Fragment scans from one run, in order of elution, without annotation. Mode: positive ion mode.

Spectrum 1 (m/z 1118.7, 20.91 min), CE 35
515.1, 35; 550.5, 20; 810.6, 100; 811.4, 12; 929.7, 45; 953.7, 41; 1039.7, 29; 1060.7, 44; 1075.3, 33; 1099.9, 16

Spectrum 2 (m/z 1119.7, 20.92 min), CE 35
484.4, 10; 654.1, 20; 759.1, 29; 782.5, 48; 833.0, 45; 925.1, 36; 957.3, 55; 1005.5, 31; 1040.4, 100; 1064.7, 31; 1079.3, 53

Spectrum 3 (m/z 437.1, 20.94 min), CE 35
308.1, 100

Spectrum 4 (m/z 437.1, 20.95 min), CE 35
308.1, 100

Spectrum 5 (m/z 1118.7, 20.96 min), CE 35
453.2, 37; 666.3, 27; 766.8, 30; 830.5, 70; 1000.4, 98; 1060.0, 100; 1082.2, 73; 1085.3, 22; 1100.3, 25

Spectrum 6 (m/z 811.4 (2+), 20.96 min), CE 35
665.8, 7; 666.5, 10; 680.0, 45; 681.0, 12; 722.7, 11; 736.6, 100; 737.5, 20; 788.2, 17; 788.9, 5; 793.2, 6; 794.1, 4; 1065.5, 7; 1066.5, 5; 1164.6, 13; 1165.6, 10; 1221.7, 7; 1222.6, 5

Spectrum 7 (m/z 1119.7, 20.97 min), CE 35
708.0, 8; 749.0, 9; 958.4, 47; 1055.6, 70; 1075.3, 19; 1102.2, 100

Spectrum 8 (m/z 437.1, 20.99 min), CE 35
308.1, 100

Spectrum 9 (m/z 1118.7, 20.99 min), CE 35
400.3, 23; 529.0, 21; 530.0, 29; 727.2, 8; 828.5, 100; 868.1, 12; 918.5, 35; 957.1, 14; 983.7, 19; 1056.3, 15

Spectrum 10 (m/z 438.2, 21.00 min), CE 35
308.1, 92; 309.1, 100

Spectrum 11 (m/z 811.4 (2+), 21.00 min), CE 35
666.2, 14; 667.0, 4; 680.1, 41; 681.0, 8; 722.7, 10; 727.9, 4; 736.6, 100; 737.6, 19; 788.2, 18; 789.0, 5; 793.6, 10; 1065.5, 7; 1066.5, 5; 1164.5, 13; 1165.6, 12; 1166.6, 5; 1221.5, 5; 1222.5, 5

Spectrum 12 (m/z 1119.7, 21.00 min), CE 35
369.2, 19; 556.7, 34; 613.4, 7; 722.4, 39; 921.2, 13; 923.8, 20; 958.3, 24; 974.3, 26; 989.4, 9; 996.4, 26; 999.3, 30; 1031.4, 65; 1078.6, 100; 1080.7, 32; 1083.4, 25; 1101.3, 7

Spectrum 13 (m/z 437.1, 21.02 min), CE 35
308.1, 100

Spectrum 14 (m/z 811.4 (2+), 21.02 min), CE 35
308.3, 5; 666.2, 15; 666.9, 4; 680.1, 58; 680.9, 15; 722.7, 14; 723.5, 4; 727.8, 5; 736.3, 36; 737.0, 100; 788.2, 23; 789.1, 5; 793.2, 5; 794.1, 7; 801.9, 6; 1065.4, 7; 1066.4, 6; 1164.6, 12; 1165.5, 14; 1166.7, 5; 1221.5, 8; 1222.6, 6

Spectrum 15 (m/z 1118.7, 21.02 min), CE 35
501.8, 59; 535.0, 86; 648.1, 16; 865.2, 63; 932.2, 100; 972.3, 45; 1063.5, 65; 1072.6, 58; 1100.5, 85

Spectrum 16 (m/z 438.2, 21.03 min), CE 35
308.1, 77; 309.1, 100

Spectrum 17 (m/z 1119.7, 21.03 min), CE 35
449.6, 67; 727.2, 98; 948.4, 91; 957.2, 100; 1075.6, 43; 1102.3, 83

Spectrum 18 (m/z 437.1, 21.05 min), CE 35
308.1, 100

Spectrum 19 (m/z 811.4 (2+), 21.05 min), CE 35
666.1, 11; 680.1, 46; 681.0, 9; 722.6, 10; 736.6, 100; 737.6, 13; 788.1, 19; 793.6, 8; 801.7, 7; 994.5, 4; 1065.5, 6; 1164.5, 17; 1165.6, 11; 1221.6, 8

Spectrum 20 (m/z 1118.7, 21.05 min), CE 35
668.4, 10; 893.0, 52; 894.4, 38; 1060.8, 45; 1074.8, 100; 1091.0, 29; 1100.4, 38

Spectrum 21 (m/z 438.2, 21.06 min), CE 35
308.1, 73; 309.1, 100

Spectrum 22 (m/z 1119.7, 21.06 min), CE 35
463.1, 12; 561.4, 34; 647.4, 81; 726.6, 100; 894.3, 32; 939.7, 16; 960.0, 36; 1003.0, 41; 1051.5, 10; 1075.9, 17

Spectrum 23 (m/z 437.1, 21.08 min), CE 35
308.1, 100

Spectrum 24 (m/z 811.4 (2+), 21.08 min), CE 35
666.1, 12; 680.1, 51; 680.9, 9; 722.7, 11; 723.5, 4; 736.7, 100; 737.5, 24; 788.1, 16; 789.0, 6; 793.2, 9; 794.0, 5; 994.5, 4; 1065.4, 7; 1164.5, 14; 1165.6, 11; 1166.7, 5; 1221.6, 6; 1222.7, 4

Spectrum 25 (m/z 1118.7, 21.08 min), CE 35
443.0, 41; 807.9, 46; 890.8, 35; 892.1, 42; 893.6, 40; 894.3, 100; 1100.2, 62

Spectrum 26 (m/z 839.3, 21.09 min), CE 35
291.1, 11; 309.1, 25; 369.1, 100; 471.1, 81; 625.3, 5; 694.0, 5; 708.0, 7; 708.9, 15; 742.3, 4; 820.9, 6

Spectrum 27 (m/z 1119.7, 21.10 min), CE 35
451.5, 57; 602.4, 94; 677.0, 50; 751.6, 100; 895.2, 66; 1057.0, 48; 1102.1, 93

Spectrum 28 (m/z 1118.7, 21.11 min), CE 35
586.4, 44; 750.1, 20; 772.0, 13; 843.4, 18; 892.4, 55; 893.4, 19; 894.2, 100; 997.3, 18; 1072.9, 24; 1082.3, 13; 1100.8, 43

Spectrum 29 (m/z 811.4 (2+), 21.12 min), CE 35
666.1, 11; 680.1, 48; 680.9, 9; 722.6, 13; 728.1, 5; 736.6, 100; 737.6, 15; 788.2, 17; 789.1, 5; 793.7, 9; 801.6, 4; 1065.5, 7; 1066.5, 4; 1164.5, 16; 1165.6, 11; 1166.6, 5; 1221.6, 6; 1222.7, 5

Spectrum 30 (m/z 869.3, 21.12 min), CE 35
320.9, 5; 339.1, 52; 351.0, 9; 369.1, 100; 432.9, 5; 501.0, 35; 530.9, 9; 706.7, 7; 707.3, 11; 723.6, 5; 731.8, 5; 762.6, 6

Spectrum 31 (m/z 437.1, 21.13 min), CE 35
308.1, 100

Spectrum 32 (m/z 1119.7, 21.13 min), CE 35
553.2, 21; 592.4, 24; 775.9, 19; 864.7, 33; 895.5, 77; 976.6, 15; 978.1, 26; 1044.4, 100; 1051.2, 8; 1052.0, 86; 1105.1, 37

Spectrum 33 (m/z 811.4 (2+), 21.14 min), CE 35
666.1, 10; 666.9, 4; 680.2, 45; 681.0, 12; 722.9, 18; 728.2, 4; 736.7, 100; 737.4, 25; 788.2, 17; 789.0, 9; 793.9, 8; 801.7, 5; 1065.4, 6; 1066.5, 6; 1164.6, 13; 1165.6, 14; 1166.6, 6; 1221.8, 5; 1222.6, 7

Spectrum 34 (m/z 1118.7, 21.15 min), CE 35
781.4, 58; 892.4, 39; 893.2, 100; 894.3, 96; 1012.4, 15; 1028.2, 16; 1100.5, 31

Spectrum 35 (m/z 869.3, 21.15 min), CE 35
315.2, 5; 333.1, 7; 339.1, 67; 351.2, 36; 369.0, 100; 398.9, 6; 420.0, 5; 461.9, 6; 500.3, 13; 501.0, 56; 531.1, 5; 544.8, 16; 623.2, 4; 706.8, 7; 724.3, 5; 727.0, 9; 787.8, 5; 794.2, 10; 795.0, 5; 823.3, 10; 825.1, 7; 832.8, 5; 845.4, 17; 850.6, 6

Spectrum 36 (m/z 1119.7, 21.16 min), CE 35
345.2, 5; 654.5, 28; 763.2, 8; 850.5, 17; 867.5, 20; 956.1, 16; 1048.7, 36; 1075.8, 17; 1082.9, 100; 1090.5, 17; 1091.4, 26; 1093.8, 36; 1094.8, 4

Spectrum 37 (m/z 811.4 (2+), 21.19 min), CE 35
666.2, 14; 680.1, 48; 680.9, 9; 722.7, 13; 727.8, 6; 736.6, 100; 737.5, 20; 788.2, 17; 793.6, 11; 801.7, 5; 1065.5, 8; 1066.5, 5; 1164.5, 12; 1165.5, 14; 1166.6, 5; 1221.5, 5; 1222.6, 5

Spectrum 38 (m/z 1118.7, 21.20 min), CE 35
431.4, 11; 504.3, 100; 663.0, 33; 781.7, 20; 892.3, 32; 893.3, 6; 893.9, 15; 894.6, 19; 1039.4, 20; 1082.3, 35

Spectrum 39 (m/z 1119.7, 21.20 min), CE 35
500.3, 17; 714.0, 23; 722.4, 58; 750.6, 10; 804.2, 78; 842.2, 19; 890.5, 24; 997.4, 100; 1041.6, 26; 1049.1, 22

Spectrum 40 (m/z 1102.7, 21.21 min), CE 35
339.2, 6; 391.1, 5; 485.3, 21; 486.3, 19; 487.4, 5; 504.3, 6; 505.3, 4; 514.2, 4; 598.4, 4; 607.3, 7; 608.4, 11; 647.3, 25; 648.3, 26; 665.3, 88; 666.4, 100; 874.6, 5; 892.3, 10; 893.4, 7; 971.4, 7; 1043.3, 4; 1044.3, 27; 1083.8, 11; 1084.6, 39

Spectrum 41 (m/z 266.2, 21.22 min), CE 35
166.0, 10; 167.1, 5; 174.0, 4; 202.0, 54; 222.2, 4; 223.2, 5; 225.1, 9; 238.0, 100; 248.2, 9; 249.1, 14; 250.0, 10; 251.0, 37

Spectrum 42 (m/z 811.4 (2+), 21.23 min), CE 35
665.8, 5; 666.5, 7; 679.8, 19; 680.5, 44; 722.4, 6; 723.2, 13; 736.7, 100; 737.5, 25; 787.8, 6; 788.6, 17; 793.5, 11; 1065.5, 6; 1066.5, 6; 1164.5, 12; 1165.5, 13; 1166.6, 4; 1221.6, 6; 1222.5, 6

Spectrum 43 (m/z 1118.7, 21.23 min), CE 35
468.6, 9; 486.4, 26; 558.8, 19; 825.1, 32; 953.0, 100; 979.2, 74; 1032.3, 23

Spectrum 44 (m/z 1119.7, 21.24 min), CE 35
641.8, 100; 781.9, 91; 878.3, 15; 895.1, 49; 1019.9, 40

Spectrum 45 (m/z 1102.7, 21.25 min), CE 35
339.1, 7; 391.2, 5; 485.4, 25; 486.3, 17; 504.2, 6; 514.3, 4; 598.3, 4; 607.3, 8; 608.3, 7; 647.3, 32; 648.4, 23; 665.3, 100; 666.3, 60; 891.4, 7; 892.3, 11; 971.5, 5; 989.5, 4; 1043.5, 11; 1044.5, 11; 1083.6, 17; 1084.7, 33

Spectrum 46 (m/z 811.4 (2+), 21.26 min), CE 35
666.1, 10; 680.2, 42; 680.9, 6; 722.8, 14; 736.8, 100; 737.6, 22; 787.9, 5; 788.6, 17; 793.4, 5; 794.2, 7; 994.5, 4; 1065.5, 5; 1066.5, 6; 1164.6, 12; 1165.6, 20; 1166.5, 5; 1221.6, 5; 1222.5, 5

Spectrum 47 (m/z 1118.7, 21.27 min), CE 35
440.0, 53; 667.3, 72; 761.3, 49; 784.3, 41; 1015.8, 100; 1100.6, 68

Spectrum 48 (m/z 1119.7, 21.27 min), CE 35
359.0, 91; 514.6, 11; 563.9, 15; 757.6, 9; 760.4, 20; 795.9, 30; 939.4, 100; 999.7, 14; 1052.7, 21; 1092.1, 5

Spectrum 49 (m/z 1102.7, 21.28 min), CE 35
339.5, 7; 391.4, 5; 485.4, 23; 486.3, 25; 487.3, 5; 504.2, 6; 514.2, 4; 598.4, 6; 607.3, 7; 608.2, 10; 632.5, 4; 647.3, 35; 648.3, 31; 665.2, 91; 666.2, 100; 746.3, 4; 891.6, 5; 892.4, 11; 893.3, 9; 971.5, 6; 1044.4, 36; 1074.6, 5; 1083.4, 10; 1084.6, 45

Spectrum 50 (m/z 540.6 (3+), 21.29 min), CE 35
207.0, 22; 220.5, 26; 327.2, 17; 392.8, 51; 420.2, 18; 427.2, 23; 440.1, 11; 442.0, 35; 468.8, 18; 478.2, 41; 482.5, 27; 485.7, 98; 505.0, 46; 506.2, 15; 509.0, 81; 510.4, 35; 511.2, 9; 512.4, 23; 522.5, 100; 523.5, 65; 540.8, 73; 555.3, 32; 736.5, 21; 738.1, 44; 843.6, 36

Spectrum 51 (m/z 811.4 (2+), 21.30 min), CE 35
666.4, 16; 680.2, 49; 680.9, 12; 722.8, 14; 736.7, 100; 737.5, 19; 788.2, 16; 789.0, 9; 793.2, 7; 794.1, 7; 1065.5, 6; 1066.5, 7; 1164.6, 10; 1165.6, 17; 1166.5, 5; 1222.5, 7
